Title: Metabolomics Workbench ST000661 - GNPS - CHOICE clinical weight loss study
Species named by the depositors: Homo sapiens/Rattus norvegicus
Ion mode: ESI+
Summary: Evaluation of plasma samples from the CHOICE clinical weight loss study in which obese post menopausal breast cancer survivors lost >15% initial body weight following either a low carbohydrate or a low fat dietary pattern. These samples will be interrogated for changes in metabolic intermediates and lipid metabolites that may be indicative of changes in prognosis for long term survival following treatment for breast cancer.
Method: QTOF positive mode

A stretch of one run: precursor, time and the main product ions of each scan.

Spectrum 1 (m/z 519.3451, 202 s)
195.036 : 3; 221.091 : 3; 266.998 : 1; 281.051 : 4; 281.069 : 3; 326.971 : 1; 341.017 : 4; 355.075 : 13; 363.263 : 7; 381.269 : 4; 415.072 : 1; 429.088 : 11; 459.313 : 7; 459.346 : 17; 503.108 : 6; 519.345 : 100

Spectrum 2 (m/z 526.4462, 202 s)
69.075 : 3; 97.108 : 5; 135.063 : 2; 151.149 : 5; 181.122 : 5; 185.089 : 4; 229.146 : 4; 239.120 : 4; 341.024 : 2; 403.341 : 4; 405.343 : 5; 415.037 : 16; 415.054 : 11; 431.068 : 5; 445.370 : 12; 463.334 : 3; 463.379 : 31; 491.108 : 3; 508.361 : 4; 509.346 : 11; 524.792 : 5; 526.444 : 100

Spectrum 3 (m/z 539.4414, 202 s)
59.064 : 60; 239.099 : 28; 281.045 : 3; 481.259 : 4; 482.333 : 4; 539.440 : 100

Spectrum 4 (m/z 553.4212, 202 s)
59.063 : 15; 59.074 : 4; 184.066 : 3; 184.076 : 3; 195.037 : 2; 460.961 : 5; 535.399 : 2; 553.417 : 100

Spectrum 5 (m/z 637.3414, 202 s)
197.078 : 4; 198.079 : 4; 337.030 : 5; 353.186 : 11; 384.953 : 10; 385.952 : 22; 393.088 : 7; 446.966 : 12; 447.970 : 25; 463.001 : 16; 464.001 : 64; 465.980 : 8; 469.116 : 6; 524.060 : 4; 525.014 : 20; 525.181 : 15; 526.017 : 100; 541.042 : 4; 542.050 : 61; 581.240 : 31; 581.319 : 4; 602.088 : 16

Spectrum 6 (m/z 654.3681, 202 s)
131.085 : 2; 165.032 : 2; 173.132 : 25; 326.962 : 2; 341.020 : 4; 353.188 : 14; 379.157 : 5; 390.985 : 2; 393.090 : 7; 429.095 : 10; 446.969 : 3; 447.100 : 6; 525.181 : 8; 581.245 : 40; 601.211 : 16; 637.306 : 100; 637.340 : 62; 637.374 : 8

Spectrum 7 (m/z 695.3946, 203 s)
59.062 : 6; 215.001 : 4; 217.016 : 2; 353.066 : 2; 371.050 : 2; 501.360 : 39; 501.382 : 5; 503.373 : 11; 503.408 : 2; 580.536 : 18; 695.395 : 100

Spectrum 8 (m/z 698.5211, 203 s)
217.018 : 68; 218.022 : 13; 227.128 : 5; 229.145 : 9; 261.223 : 6; 269.177 : 4; 335.255 : 9; 351.253 : 7; 355.067 : 4; 451.347 : 4; 463.312 : 4; 489.367 : 5; 503.374 : 22; 504.377 : 100; 529.394 : 22; 545.389 : 7; 595.479 : 5; 611.464 : 10; 613.482 : 13; 629.475 : 5; 638.313 : 17; 698.523 : 94

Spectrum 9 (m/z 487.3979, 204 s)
131.083 : 1; 137.055 : 1; 143.072 : 1; 147.063 : 1; 157.105 : 1; 177.091 : 1; 203.087 : 1; 324.912 : 1; 397.356 : 1; 397.398 : 1; 407.389 : 1; 417.374 : 1; 423.381 : 2; 425.406 : 1; 427.015 : 2; 441.387 : 2; 445.360 : 1; 451.379 : 12; 469.385 : 22; 485.864 : 1; 487.397 : 100

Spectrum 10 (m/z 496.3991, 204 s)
184.071 : 69; 184.081 : 35; 258.112 : 28; 302.169 : 30; 401.981 : 46; 425.338 : 24; 461.366 : 98; 478.330 : 62; 478.367 : 100

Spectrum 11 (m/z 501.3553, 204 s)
466.398 : 3; 466.894 : 3; 501.356 : 100

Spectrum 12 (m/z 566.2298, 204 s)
116.968 : 2; 117.970 : 2; 161.097 : 9; 195.037 : 28; 196.038 : 11; 266.997 : 4; 268.948 : 11; 310.992 : 6; 312.001 : 2; 329.012 : 12; 330.010 : 16; 354.047 : 4; 355.079 : 6; 356.072 : 3; 357.068 : 21; 371.055 : 60; 371.094 : 3; 372.060 : 100; 531.158 : 5; 531.191 : 4; 548.172 : 4; 549.192 : 16
